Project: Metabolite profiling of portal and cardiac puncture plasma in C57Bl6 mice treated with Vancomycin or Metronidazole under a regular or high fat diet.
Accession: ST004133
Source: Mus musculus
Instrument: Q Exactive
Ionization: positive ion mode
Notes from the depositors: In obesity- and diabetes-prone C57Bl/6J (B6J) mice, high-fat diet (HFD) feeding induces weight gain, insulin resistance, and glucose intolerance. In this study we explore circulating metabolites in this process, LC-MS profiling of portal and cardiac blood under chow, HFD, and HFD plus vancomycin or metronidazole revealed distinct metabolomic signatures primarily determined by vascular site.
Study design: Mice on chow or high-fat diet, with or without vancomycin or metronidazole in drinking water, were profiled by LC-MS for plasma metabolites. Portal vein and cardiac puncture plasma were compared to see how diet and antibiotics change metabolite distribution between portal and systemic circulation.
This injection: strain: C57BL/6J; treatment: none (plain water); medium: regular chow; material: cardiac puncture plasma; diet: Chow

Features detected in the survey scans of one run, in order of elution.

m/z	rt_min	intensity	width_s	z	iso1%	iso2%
131.533	8.45	3.0e5	9	-	-	-
235.996	8.45	2.4e5	2	-	-	-
126.054	8.45	2.4e5	8	-	-	-
286.122	8.45	2.2e5	4	-	-	-
143.958	8.45	7.4e5	13	-	-	-
111.020	8.45	3.6e5	13	-	-	-
496.336	8.45	3.0e5	8	-	-	-
155.055	8.45	2.8e5	5	-	-	-
72.055	8.45	2.2e5	2	-	-	-
525.282	8.46	4.0e5	3	-	-	-
432.168	8.46	3.3e5	3	-	-	-
114.066	8.46	1.0e6	6	-	-	-
180.571	8.46	8.4e5	4	2	28	-
275.026	8.46	3.7e5	3	-	-	-
134.076	8.46	2.6e5	3	-	-	-
171.035	8.46	2.6e5	8	-	-	-
87.078	8.46	2.3e5	2	-	-	-
265.149	8.46	2.0e5	2	-	-	-
172.058	8.47	5.8e5	3	-	-	-
205.081	8.47	4.2e5	5	-	-	-
137.050	8.47	3.1e5	5	-	-	-
189.038	8.47	2.1e5	3	-	-	-
163.964	8.47	1.9e5	9	-	-	-
297.142	8.47	5.7e5	7	1	26	-
140.995	8.48	8.7e5	14	-	-	-
145.954	8.48	5.3e5	12	-	-	-
347.147	8.48	1.5e6	4	1	24	-
188.977	8.48	2.8e5	13	-	-	-
142.990	8.48	2.4e5	14	-	-	-
100.075	8.48	2.4e5	15	-	-	-
128.070	8.48	1.8e5	9	-	-	-
513.186	8.49	2.7e5	3	-	-	-
140.961	8.49	2.1e5	12	-	-	-
139.987	8.49	6.6e5	15	-	-	-
491.204	8.49	6.4e5	4	1	25	-
190.117	8.50	4.2e5	4	-	-	-
228.006	8.50	3.0e5	9	-	-	-
583.399	8.50	1.8e5	4	-	-	-
189.122	8.51	1.5e6	4	1	8	-
257.201	8.51	1.0e6	3	2	27	-
329.152	8.52	2.7e5	2	-	-	-
177.099	8.52	2.4e5	4	-	-	-
326.750	8.52	2.0e5	3	2	26	-
562.841	8.52	5.7e5	7	2	45	-
113.070	8.52	2.6e5	4	-	-	-
428.331	8.52	1.9e5	4	-	-	-
273.047	8.52	1.8e5	4	-	-	-
292.203	8.52	8.2e5	4	2	30	-
214.058	8.52	6.9e5	3	1	8	9
163.132	8.53	7.8e5	143	-	-	-
220.065	8.53	2.8e5	4	-	-	-
146.080	8.53	5.4e5	4	1	9	-
153.069	8.54	4.8e5	1	-	-	-
245.073	8.54	3.2e5	22	-	-	-
181.987	8.54	3.1e5	14	-	-	-
562.339	8.55	1.1e6	7	-	-	-
226.010	8.55	6.6e5	14	-	-	-
241.057	8.55	4.6e5	4	-	-	-
197.089	8.55	4.2e5	3	-	-	-
257.030	8.55	3.2e5	4	1	15	-
195.122	8.55	7.7e5	44	-	-	-
301.209	8.55	1.9e5	5	2	35	-
387.305	8.56	3.3e5	3	-	-	-
609.251	8.57	2.0e5	3	1	47	-
123.080	8.58	2.5e5	27	1	6	-
343.085	8.59	1.5e6	3	1	18	11
327.111	8.59	1.3e6	3	1	18	5
144.555	8.59	2.7e5	3	-	-	-
154.066	8.59	3.9e5	3	2	14	-
288.103	8.59	3.6e5	4	1	20	4
174.580	8.59	1.9e5	3	-	-	-
194.095	8.59	1.9e5	3	2	24	-
148.096	8.60	3.8e5	5	-	-	-
198.086	8.61	8.3e5	3	1	8	-
277.071	8.63	6.9e5	3	1	10	4
160.096	8.63	5.8e5	4	1	11	-
221.168	8.63	1.8e6	4	2	28	-
216.062	8.63	6.3e5	3	1	6	-
293.044	8.63	4.2e5	3	1	12	12
255.089	8.64	2.1e6	4	1	10	5
262.126	8.64	3.4e5	3	1	12	-
130.016	8.64	5.3e5	1	-	-	-
585.354	8.64	2.4e5	9	-	-	-
94.044	8.66	2.0e6	1	-	-	-
112.005	8.66	1.0e6	2	-	-	-
245.159	8.66	2.5e5	4	1	18	-
584.352	8.66	1.2e6	9	2	61	-
253.182	8.66	3.5e5	4	2	31	-
256.211	8.67	8.3e5	4	1	13	-
284.206	8.67	4.4e5	6	2	25	-
171.042	8.67	7.8e5	6	1	19	-
95.043	8.67	3.8e5	5	-	-	-
94.545	8.67	3.5e5	3	-	-	-
152.031	8.68	2.8e5	2	-	-	-
223.987	8.68	1.0e6	4	1	20	30
82.537	8.68	7.5e5	6	-	-	-
194.058	8.68	5.3e5	5	-	-	-
123.040	8.68	4.8e5	5	1	14	21
155.029	8.68	2.1e5	5	-	-	-
267.011	8.69	1.2e6	4	1	14	7
